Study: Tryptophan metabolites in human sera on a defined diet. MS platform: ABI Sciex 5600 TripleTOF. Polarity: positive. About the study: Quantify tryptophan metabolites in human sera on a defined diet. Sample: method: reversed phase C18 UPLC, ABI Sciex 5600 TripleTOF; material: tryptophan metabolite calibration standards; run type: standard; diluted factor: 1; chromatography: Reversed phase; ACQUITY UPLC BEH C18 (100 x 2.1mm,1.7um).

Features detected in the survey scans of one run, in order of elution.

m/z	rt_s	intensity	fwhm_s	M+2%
214.921	12	1.4e2	46	-
181.142	12	1.1e2	30	-
341.138	12	9.2e1	21	-
200.117	12	8.6e1	16	-
207.051	12	7.9e1	21	-
242.921	16	2.3e2	23	-
243.912	16	2.2e2	34	-
125.072	16	1.8e2	14	-
260.920	16	1.6e2	9	-
187.003	16	1.6e2	7	-
148.951	16	1.6e2	11	-
209.115	16	1.5e2	12	-
127.064	16	1.4e2	25	-
138.002	16	1.3e2	18	-
130.571	16	1.1e2	18	-
180.123	16	1.0e2	16	-
217.186	16	9.4e1	16	-
192.963	16	7.9e1	11	-
383.347	19	1.5e2	23	-
234.119	19	9.3e1	39	-
176.032	19	8.6e1	25	-
174.131	19	6.1e1	39	-
132.991	19	6.0e1	21	-
234.969	19	5.5e1	16	-
256.924	19	5.3e1	21	-
119.966	21	9.9e1	30	-
148.993	21	5.5e1	16	-
151.091	23	8.9e1	21	-
183.129	25	1.4e2	30	-
234.891	25	1.2e2	16	-
278.942	25	9.4e1	21	-
237.970	25	8.5e1	14	-
206.109	25	5.0e1	16	-
201.031	28	1.2e2	37	-
119.100	30	5.1e1	11	-
186.132	35	5.7e1	44	-
247.922	37	2.4e2	16	-
259.921	37	1.3e2	37	-
341.133	37	1.2e2	23	-
145.049	37	1.2e2	9	-
